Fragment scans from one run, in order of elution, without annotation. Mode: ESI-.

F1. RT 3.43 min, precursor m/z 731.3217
[92.9307,25]; [140.9790,50]; [258.7569,25]; [363.1940,25]; [391.2163,50]; [429.0913,25]; [463.6555,25]; [571.6687,50]; [645.4290,100]; [645.4575,50]

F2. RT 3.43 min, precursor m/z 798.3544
[92.9267,50]; [94.9217,50]; [266.7903,50]; [324.7213,50]; [532.5729,50]; [590.5179,50]; [606.4712,50]; [645.4111,50]; [732.4824,100]; [798.3561,100]

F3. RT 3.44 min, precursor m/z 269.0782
[92.0267,6]; [108.0218,4]; [135.0302,100]; [136.0314,5]; [137.0329,4]; [267.0727,3]

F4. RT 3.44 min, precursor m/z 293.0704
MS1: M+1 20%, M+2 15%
[43.0004,4]; [65.9968,4]; [92.0214,4]; [134.0182,4]; [135.0319,100]; [136.0297,9]; [149.0478,9]; [213.0427,9]; [249.0513,9]; [293.0667,22]

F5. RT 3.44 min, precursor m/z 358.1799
[42.0001,100]; [72.9900,40]; [135.0319,80]; [150.0564,60]; [263.1810,100]; [280.2046,100]; [296.0934,60]; [312.1819,60]; [324.1873,60]; [324.1974,60]

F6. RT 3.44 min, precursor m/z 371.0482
[95.0093,10]; [135.0319,100]; [201.0403,10]; [213.0345,10]; [231.0437,10]; [263.1810,20]; [280.1999,10]; [291.0088,10]; [296.0885,10]; [312.1894,10]

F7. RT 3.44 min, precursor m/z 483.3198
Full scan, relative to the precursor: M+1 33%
[110.0274,10]; [127.0529,21]; [135.0286,10]; [142.9747,21]; [144.9692,10]; [145.0640,31]; [154.0973,10]; [255.0880,100]; [337.2521,31]; [447.1757,21]

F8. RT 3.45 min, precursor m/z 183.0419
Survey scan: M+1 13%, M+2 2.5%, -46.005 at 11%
[41.9991,25]; [54.0374,25]; [111.0614,50]; [139.0518,100]

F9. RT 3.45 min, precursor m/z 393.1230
[135.0301,100]; [267.0816,72]

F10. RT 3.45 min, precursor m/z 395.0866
[91.0587,50]; [135.0333,100]; [157.0361,50]; [257.0889,50]; [267.0678,100]; [267.0816,50]; [279.0881,50]

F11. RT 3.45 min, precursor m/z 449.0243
[135.0350,12]; [144.9725,6]; [198.9536,6]; [212.0878,12]; [255.0899,100]; [256.0918,6]; [371.0415,12]; [375.1262,12]; [413.0515,6]; [430.9907,6]

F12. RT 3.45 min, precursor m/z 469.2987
[96.0116,100]; [135.0284,25]; [168.0265,25]; [185.0578,50]; [255.0742,25]; [267.0678,25]; [283.2348,75]; [283.2443,25]; [380.2409,25]; [380.2546,25]

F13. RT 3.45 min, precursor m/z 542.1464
[134.0457,50]; [135.0284,100]; [140.9771,100]; [268.7951,50]; [271.0622,50]; [406.1100,100]; [469.3150,50]

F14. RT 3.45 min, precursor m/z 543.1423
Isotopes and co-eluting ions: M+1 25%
[92.0239,14]; [135.0301,100]; [140.9721,14]; [193.9825,29]; [195.9721,14]; [241.0512,14]; [271.0645,72]; [302.0000,29]; [407.0847,29]; [455.2849,29]

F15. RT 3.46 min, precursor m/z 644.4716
[135.0252,100]; [144.8710,67]; [146.8718,67]; [197.9737,33]; [271.0737,33]; [278.7572,33]; [286.7741,33]; [396.6570,33]; [407.0790,33]; [543.1371,67]

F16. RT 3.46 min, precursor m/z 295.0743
[74.0248,67]; [97.0401,67]; [99.0506,33]; [111.0555,100]; [119.0499,100]; [133.0519,33]; [148.0782,33]; [180.0704,67]; [205.0928,67]; [217.0916,67]

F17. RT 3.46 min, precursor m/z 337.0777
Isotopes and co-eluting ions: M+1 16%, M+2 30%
[43.0003,50]; [74.0211,50]; [119.0484,50]; [135.0252,50]; [144.8710,50]; [148.0748,50]; [250.0854,100]; [293.0544,50]

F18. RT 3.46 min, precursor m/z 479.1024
[89.9678,5]; [123.9502,5]; [130.0815,5]; [135.0284,5]; [138.9888,5]; [142.9695,5]; [186.9781,5]; [212.0837,5]; [255.0899,100]; [375.1262,9]

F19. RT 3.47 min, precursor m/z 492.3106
[123.9487,33]; [140.9721,33]; [142.9729,100]; [154.0639,33]; [191.0659,33]; [195.9701,67]; [197.9678,67]; [199.9716,67]; [250.9728,67]; [293.0664,100]

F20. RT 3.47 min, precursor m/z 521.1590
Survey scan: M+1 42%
[98.0198,33]; [142.9695,33]; [197.9658,33]; [197.9777,33]; [252.9780,67]; [255.0899,67]; [305.9737,67]; [385.1006,100]; [385.1199,100]; [521.1646,67]

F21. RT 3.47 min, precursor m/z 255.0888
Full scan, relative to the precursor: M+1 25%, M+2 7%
[74.0285,100]

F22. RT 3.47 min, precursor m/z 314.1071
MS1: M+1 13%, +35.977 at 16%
[74.0224,16]; [74.0273,8]; [108.0203,8]; [116.0474,8]; [150.0151,8]; [151.0253,100]; [165.0402,8]; [203.0816,8]; [227.0733,72]; [283.0531,8]

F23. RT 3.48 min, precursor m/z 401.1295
[78.9596,33]; [242.0714,33]; [255.0879,100]

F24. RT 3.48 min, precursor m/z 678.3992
[195.9762,10]; [283.2753,10]; [307.0909,19]; [409.2369,10]; [419.2607,19]; [437.2593,10]; [464.9725,10]; [516.9937,10]; [563.3237,29]; [591.3718,100]

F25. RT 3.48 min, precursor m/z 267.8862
[92.0267,4]; [108.0189,5]; [109.0260,5]; [135.0335,88]; [136.0363,100]

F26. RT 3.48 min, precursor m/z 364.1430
[80.0282,4]; [92.0294,8]; [93.0229,4]; [93.0323,4]; [135.0302,80]; [136.0346,100]; [148.0732,4]; [149.0477,4]; [228.0526,4]; [268.0725,4]

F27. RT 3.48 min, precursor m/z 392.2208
[88.0418,67]; [116.0686,33]; [125.9467,33]; [130.0849,67]; [135.0318,100]; [140.9740,33]; [144.9624,33]; [157.0293,33]; [164.0722,33]; [392.2174,67]

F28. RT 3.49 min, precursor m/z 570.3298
[92.9280,8]; [189.0649,34]; [248.9847,17]; [260.1488,17]; [356.9787,17]; [409.9763,25]; [415.2309,25]; [459.2184,100]; [489.2295,25]; [489.2481,42]

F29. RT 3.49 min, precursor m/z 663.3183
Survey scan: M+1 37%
[358.2036,7]; [489.2202,7]; [548.2483,7]; [548.2780,7]; [577.3301,7]; [645.2897,13]; [661.2388,7]; [663.3217,100]

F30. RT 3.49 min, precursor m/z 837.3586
[515.9750,34]; [534.3091,34]; [551.9890,34]; [552.0021,34]; [552.6593,34]; [727.3611,51]; [750.5113,85]; [757.3557,51]; [801.3882,100]; [837.3522,68]

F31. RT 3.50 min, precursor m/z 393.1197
[80.9699,14]; [108.0158,7]; [135.0317,29]; [142.9695,7]; [151.0251,100]; [186.1163,14]; [257.0709,14]; [257.0866,21]; [282.0819,14]; [283.0669,14]

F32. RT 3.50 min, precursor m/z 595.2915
[78.9595,20]; [140.9738,20]; [152.9949,60]; [171.0103,20]; [193.9845,40]; [264.7650,20]; [281.2401,20]; [435.2220,40]; [435.2425,60]; [595.2866,100]

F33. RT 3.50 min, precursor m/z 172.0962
[58.0316,50]; [130.0895,100]

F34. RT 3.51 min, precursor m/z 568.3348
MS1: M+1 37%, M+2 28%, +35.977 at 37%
[140.9771,50]; [193.9688,50]; [228.1223,50]; [240.1293,50]; [250.9683,50]; [258.1353,50]; [262.7704,50]; [301.9804,50]; [302.9750,50]; [550.3157,100]

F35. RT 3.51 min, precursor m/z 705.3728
[461.2737,50]; [516.6513,50]; [568.3199,100]; [569.1577,50]; [618.3626,50]; [668.2626,50]; [675.3426,50]

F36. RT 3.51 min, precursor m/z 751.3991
[78.9595,3]; [268.7951,3]; [355.1117,3]; [419.2544,3]; [579.2690,3]; [591.3710,3]; [692.3552,3]; [705.3413,3]; [715.4118,5]; [751.3921,100]

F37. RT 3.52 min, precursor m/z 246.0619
[73.0116,100]; [154.0710,100]

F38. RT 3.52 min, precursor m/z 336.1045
[41.9982,50]; [74.0224,50]; [115.0866,50]; [123.0571,100]; [290.1081,50]

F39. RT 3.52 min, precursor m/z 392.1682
[116.0731,50]; [140.9722,50]; [180.0630,100]; [193.9768,50]; [195.9702,50]; [196.1079,100]; [215.0799,50]; [219.1130,50]; [246.0842,50]; [276.1804,50]

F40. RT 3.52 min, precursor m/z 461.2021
[87.9693,40]; [89.9665,40]; [140.9739,100]; [142.9713,40]; [193.9748,40]; [195.9682,80]; [195.9801,80]; [246.9931,40]; [301.9880,40]; [461.1957,60]

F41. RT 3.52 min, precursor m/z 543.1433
[135.0318,100]; [140.9806,17]; [193.9866,17]; [246.9843,17]; [250.9707,17]; [271.0531,26]; [301.9807,17]; [407.1020,43]; [499.3195,17]; [543.1472,35]

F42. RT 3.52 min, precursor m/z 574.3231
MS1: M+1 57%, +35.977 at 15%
[92.9239,8]; [135.0318,8]; [248.9647,17]; [260.1328,17]; [266.7994,17]; [268.8045,17]; [544.2972,42]; [545.3041,17]; [556.3252,17]; [574.3222,100]

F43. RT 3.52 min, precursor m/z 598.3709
[94.9312,11]; [142.9696,11]; [195.9761,22]; [197.9679,22]; [303.9814,22]; [356.9865,22]; [462.9838,22]; [544.3071,33]; [574.3188,22]; [598.3732,100]

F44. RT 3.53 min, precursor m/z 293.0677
[135.0350,100]; [179.0350,10]; [249.0600,10]

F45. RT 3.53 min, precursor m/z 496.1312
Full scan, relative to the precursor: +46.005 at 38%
[125.9482,35]; [135.0302,52]; [140.9756,52]; [193.9807,52]; [195.9781,35]; [246.9777,52]; [267.0680,88]; [299.9793,35]; [360.0941,100]; [496.1251,70]

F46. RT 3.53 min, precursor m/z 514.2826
[140.9772,4]; [142.9780,3]; [193.9787,6]; [195.9742,4]; [246.9843,6]; [248.9735,4]; [250.9796,3]; [267.0749,3]; [354.9823,4]; [514.2846,100]

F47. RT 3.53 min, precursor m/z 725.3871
[140.9739,5]; [241.0165,5]; [248.9713,5]; [283.2563,5]; [514.2910,24]; [553.2637,5]; [723.0962,10]; [725.3765,100]

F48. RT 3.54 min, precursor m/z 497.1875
[87.9732,18]; [140.9756,100]; [142.9730,58]; [193.9807,62]; [195.9762,30]; [260.0762,30]; [301.9759,77]; [432.2404,24]; [460.9966,24]; [497.1899,35]

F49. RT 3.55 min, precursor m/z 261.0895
[46.9968,20]; [74.0248,100]; [82.0648,20]; [86.0205,20]; [109.0377,20]; [130.0752,20]; [130.0880,60]; [144.8728,40]; [151.0892,60]; [183.0735,40]

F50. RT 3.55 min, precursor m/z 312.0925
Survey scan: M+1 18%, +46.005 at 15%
[69.0086,20]; [123.0306,20]; [130.0880,20]; [135.0628,20]; [178.0380,80]; [180.0536,60]; [207.0333,60]; [207.0475,40]; [222.0597,100]; [312.0900,60]

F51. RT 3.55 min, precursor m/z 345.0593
[74.0248,33]; [86.0244,33]; [94.9244,100]; [119.0562,33]; [148.0441,33]; [163.0317,33]; [164.0236,33]; [164.0398,33]; [193.0659,67]; [222.0555,67]

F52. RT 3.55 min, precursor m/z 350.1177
[41.9991,100]; [91.0534,80]; [111.0941,40]; [117.0288,20]; [135.0302,20]; [137.0690,40]; [144.8660,20]; [154.0955,40]; [158.0592,60]; [229.1297,80]

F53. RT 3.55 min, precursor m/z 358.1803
[70.9469,25]; [89.9692,50]; [92.9307,50]; [123.9472,50]; [142.9747,75]; [223.1835,50]; [262.1948,75]; [263.1740,100]; [280.2068,75]; [324.1872,50]

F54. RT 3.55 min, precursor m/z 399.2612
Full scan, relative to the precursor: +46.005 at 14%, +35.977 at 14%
[42.0010,100]; [115.0836,50]; [169.0920,50]; [195.9801,50]; [256.2090,100]; [262.1993,50]; [263.1649,50]; [355.2498,50]; [355.2709,100]; [399.2614,100]

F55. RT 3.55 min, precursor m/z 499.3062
[74.0224,7]; [87.9732,7]; [89.9706,7]; [96.0117,7]; [140.9756,7]; [142.9780,7]; [193.9710,7]; [193.9886,7]; [448.2994,100]; [449.2967,10]

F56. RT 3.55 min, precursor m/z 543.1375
[135.0285,85]; [136.0297,17]; [140.9739,17]; [271.0624,68]; [271.0763,51]; [407.0907,68]; [407.1134,51]; [448.3083,51]; [448.3262,34]; [543.1342,100]

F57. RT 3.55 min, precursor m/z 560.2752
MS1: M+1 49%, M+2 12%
[135.0285,11]; [167.0826,11]; [189.0649,6]; [302.1590,22]; [359.1882,11]; [407.0907,11]; [448.2935,11]; [530.2567,100]; [542.2471,11]; [542.2733,11]

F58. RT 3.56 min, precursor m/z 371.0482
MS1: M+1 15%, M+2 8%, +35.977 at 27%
[92.0294,6]; [108.0188,3]; [119.0470,3]; [120.9788,6]; [135.0302,100]; [177.0420,3]; [207.0495,9]; [231.0522,6]; [264.0478,12]; [267.0703,38]

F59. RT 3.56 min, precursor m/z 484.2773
[74.0236,6]; [399.2529,11]; [448.1387,6]; [448.2964,100]; [449.3085,6]

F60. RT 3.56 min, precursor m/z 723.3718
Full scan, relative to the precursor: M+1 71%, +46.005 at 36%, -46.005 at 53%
[241.0078,7]; [448.2786,7]; [448.3024,20]; [484.2228,7]; [687.3514,7]; [723.3646,100]

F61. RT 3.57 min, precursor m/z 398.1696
[43.0003,33]; [88.0431,33]; [92.9239,33]; [119.0485,33]; [146.0625,33]; [146.8651,67]; [148.8522,33]; [180.0573,67]; [249.1576,67]; [352.0260,100]

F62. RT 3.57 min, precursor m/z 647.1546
[135.0285,2]; [144.8643,2]; [181.0524,2]; [257.0508,2]; [321.0877,14]; [322.0730,2]; [371.0959,6]; [511.1221,13]; [629.1121,6]; [647.1576,100]

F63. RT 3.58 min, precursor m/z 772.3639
[70.9504,3]; [89.9692,3]; [92.9253,3]; [92.9321,3]; [647.1326,10]; [647.1647,17]; [685.4923,13]; [728.3238,19]; [728.3617,13]; [772.3633,100]

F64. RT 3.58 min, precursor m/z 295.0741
[74.0236,100]; [93.0350,100]; [111.0586,100]; [217.0939,100]

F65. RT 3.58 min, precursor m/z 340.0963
[92.9294,100]; [130.0864,50]; [130.0960,50]; [183.1495,50]; [187.0705,50]

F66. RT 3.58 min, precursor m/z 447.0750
[142.9763,10]; [145.0284,48]; [193.9768,10]; [195.9801,10]; [197.9699,10]; [223.0051,10]; [281.0165,19]; [359.0604,24]; [369.0443,15]; [387.0501,100]

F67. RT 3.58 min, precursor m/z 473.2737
[116.0686,40]; [145.0216,40]; [181.0543,40]; [226.1531,60]; [242.1129,40]; [321.0677,60]; [321.0803,40]; [387.0501,40]; [456.0591,100]; [473.2718,100]

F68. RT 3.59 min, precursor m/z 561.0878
[135.0220,18]; [135.0318,36]; [173.0340,18]; [181.0505,97]; [182.0520,18]; [267.0061,36]; [425.0607,53]; [525.0666,53]; [531.2570,53]; [543.0589,100]

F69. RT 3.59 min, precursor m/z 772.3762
[70.9492,28]; [87.9732,14]; [92.9253,14]; [543.0687,14]; [561.1280,100]; [561.1746,28]; [561.2745,14]; [561.2978,14]; [562.1270,14]; [728.3428,28]

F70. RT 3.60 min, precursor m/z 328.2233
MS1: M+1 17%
[70.9421,42]; [72.9468,42]; [87.9732,100]; [89.9719,28]; [130.0848,70]; [140.9706,42]; [185.1651,42]; [197.1286,42]; [284.2292,42]; [328.2198,56]

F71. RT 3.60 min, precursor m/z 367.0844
[181.0429,67]; [207.0455,67]; [223.0701,67]; [225.1020,67]; [241.0820,67]; [249.0556,100]; [253.0766,67]; [253.0900,67]; [269.0811,67]; [367.0791,100]

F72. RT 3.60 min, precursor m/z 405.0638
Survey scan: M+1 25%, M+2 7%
[78.9596,2]; [119.0531,11]; [145.0301,20]; [163.0407,6]; [191.9741,2]; [197.0319,3]; [198.0312,2]; [241.0165,18]; [298.0065,14]; [405.0661,100]

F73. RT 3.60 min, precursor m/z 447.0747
[145.0318,31]; [174.9672,4]; [195.9781,4]; [223.0051,8]; [237.0194,4]; [281.0118,10]; [359.0498,6]; [387.0584,100]; [405.0548,6]; [447.0716,40]

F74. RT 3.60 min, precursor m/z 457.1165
[135.0302,4]; [321.0752,100]; [322.0781,3]; [457.1100,8]

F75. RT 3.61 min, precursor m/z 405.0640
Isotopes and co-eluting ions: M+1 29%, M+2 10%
[119.0485,18]; [145.0318,14]; [163.0425,15]; [207.0455,20]; [223.0031,4]; [241.0122,18]; [264.0456,34]; [298.0090,6]; [371.0961,100]; [405.0606,52]

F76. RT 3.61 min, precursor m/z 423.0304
[119.0577,12]; [145.0217,12]; [152.9986,6]; [207.0496,18]; [223.0072,12]; [241.0188,12]; [264.0456,18]; [363.0949,12]; [371.0907,100]; [405.0691,36]

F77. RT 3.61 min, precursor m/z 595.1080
[152.9882,33]; [181.0505,67]; [207.0435,67]; [262.7913,33]; [371.0988,100]; [405.0549,67]; [413.0520,67]; [459.0077,67]; [577.1006,67]; [593.2322,67]

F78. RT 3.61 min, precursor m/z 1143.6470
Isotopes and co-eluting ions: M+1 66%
[181.0486,3]; [595.0748,3]; [595.0817,3]; [595.1160,7]; [894.2568,2]; [1139.9727,2]; [1140.0011,2]; [1143.6381,100]

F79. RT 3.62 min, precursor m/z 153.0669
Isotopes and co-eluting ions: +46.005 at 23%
[94.9819,100]

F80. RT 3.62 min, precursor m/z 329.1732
[72.9396,56]; [87.9772,100]; [89.9639,37]; [89.9733,56]; [123.9535,37]; [125.9482,37]; [130.0833,37]; [140.9790,56]; [140.9840,56]; [142.9730,74]

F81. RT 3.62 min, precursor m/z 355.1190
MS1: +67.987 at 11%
[70.9469,30]; [72.9420,20]; [87.9733,50]; [89.9706,30]; [92.9226,10]; [140.9773,40]; [142.9713,20]; [144.9726,20]; [163.0336,30]; [181.0524,100]

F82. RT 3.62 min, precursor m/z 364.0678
[130.0913,80]; [163.0425,40]; [181.0505,40]; [207.0475,100]; [246.0887,40]; [274.0899,80]; [284.2364,40]; [318.0736,80]; [328.2148,60]; [355.1095,60]

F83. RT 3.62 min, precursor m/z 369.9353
[42.0037,4]; [100.0081,18]; [119.0501,45]; [163.0389,26]; [206.0499,77]; [207.0455,6]; [246.0424,5]; [262.2244,6]; [263.0533,100]; [264.0433,5]

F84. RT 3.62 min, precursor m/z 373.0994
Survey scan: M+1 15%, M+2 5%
[119.0485,14]; [206.0479,25]; [207.0516,8]; [208.0516,11]; [209.0500,15]; [263.0510,26]; [265.0466,8]; [266.0495,30]; [370.0979,91]; [373.0991,100]

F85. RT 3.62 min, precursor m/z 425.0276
[74.0248,100]; [101.0055,100]; [135.0319,100]; [140.9723,100]; [163.0354,100]; [193.9749,100]; [370.0871,100]; [373.1018,100]

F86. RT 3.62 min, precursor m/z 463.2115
[87.9719,29]; [140.9790,84]; [142.9730,48]; [144.9709,29]; [193.9769,52]; [195.9782,100]; [248.9737,38]; [301.1487,38]; [303.9815,38]; [433.2022,58]

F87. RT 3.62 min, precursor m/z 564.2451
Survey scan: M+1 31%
[82.0305,4]; [116.0731,7]; [126.0192,7]; [142.9713,7]; [195.9723,11]; [244.1352,7]; [257.0982,7]; [260.0808,7]; [339.0194,7]; [564.2480,100]

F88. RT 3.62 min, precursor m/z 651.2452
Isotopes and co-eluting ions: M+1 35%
[167.0463,25]; [224.0598,25]; [241.0930,50]; [319.1194,50]; [340.0162,25]; [346.1350,25]; [403.1624,50]; [460.1675,100]; [564.2580,75]; [591.2147,75]

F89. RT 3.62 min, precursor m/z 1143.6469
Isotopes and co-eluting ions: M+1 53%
[428.1517,1]; [460.1675,1]; [651.2429,1]; [1140.0106,1]; [1140.0723,1]; [1143.6428,100]

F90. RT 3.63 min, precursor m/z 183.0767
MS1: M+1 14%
[121.0546,100]; [134.0394,100]

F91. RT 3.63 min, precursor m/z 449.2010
[115.0536,80]; [146.0286,40]; [214.1189,40]; [228.1079,60]; [242.1152,40]; [300.1573,40]; [413.2635,40]; [419.1832,100]; [419.2321,80]; [431.1809,60]

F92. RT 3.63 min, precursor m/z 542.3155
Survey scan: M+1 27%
[130.0913,6]; [135.0335,9]; [142.9664,6]; [186.0822,9]; [196.1101,6]; [246.9779,6]; [248.9782,6]; [406.1049,6]; [498.2874,100]; [542.3129,15]

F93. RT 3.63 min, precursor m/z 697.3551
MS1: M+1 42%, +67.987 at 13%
[193.9750,5]; [222.9947,3]; [241.0080,8]; [283.2565,3]; [392.9944,3]; [419.2407,5]; [498.2969,33]; [542.3129,5]; [542.3293,5]; [697.3568,100]

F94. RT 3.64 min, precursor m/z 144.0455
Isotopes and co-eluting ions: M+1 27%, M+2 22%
[144.0470,100]

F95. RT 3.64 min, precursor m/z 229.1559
[41.9982,100]; [94.9244,50]; [116.0717,50]; [143.1193,50]

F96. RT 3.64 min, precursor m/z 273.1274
[88.0431,100]; [94.9176,20]; [94.9299,40]; [107.0499,40]; [119.0547,80]; [127.0514,20]; [128.0321,20]; [136.0724,40]; [163.0444,60]; [180.0669,40]

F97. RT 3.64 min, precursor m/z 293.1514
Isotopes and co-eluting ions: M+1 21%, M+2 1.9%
[93.0324,25]; [101.0352,25]; [107.0499,75]; [119.0455,50]; [129.1012,50]; [130.0865,100]; [135.0352,75]; [163.0390,50]; [186.0266,50]; [293.1558,75]

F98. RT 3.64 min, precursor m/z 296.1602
[125.0699,40]; [135.0221,20]; [141.1008,20]; [163.0372,20]; [164.0543,100]

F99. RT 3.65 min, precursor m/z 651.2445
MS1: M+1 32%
[126.0193,10]; [189.0747,10]; [257.0938,10]; [260.0696,13]; [319.1095,38]; [447.1758,13]; [460.1767,10]; [564.2482,100]; [565.2399,10]; [651.2396,10]

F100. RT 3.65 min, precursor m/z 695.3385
[142.9697,22]; [197.9780,22]; [409.3252,22]; [410.6596,22]; [427.6519,22]; [461.9810,22]; [489.5063,22]; [564.2382,44]; [564.2649,44]; [695.3359,100]

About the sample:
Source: Homo sapiens
Mass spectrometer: ABI Sciex 6600 TripleTOF
Preparation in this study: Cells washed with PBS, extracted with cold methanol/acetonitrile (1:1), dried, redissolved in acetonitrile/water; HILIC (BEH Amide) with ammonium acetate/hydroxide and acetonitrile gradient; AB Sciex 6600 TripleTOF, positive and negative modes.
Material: Cultured cells
Genotype: circLARP2 knockout
Strain: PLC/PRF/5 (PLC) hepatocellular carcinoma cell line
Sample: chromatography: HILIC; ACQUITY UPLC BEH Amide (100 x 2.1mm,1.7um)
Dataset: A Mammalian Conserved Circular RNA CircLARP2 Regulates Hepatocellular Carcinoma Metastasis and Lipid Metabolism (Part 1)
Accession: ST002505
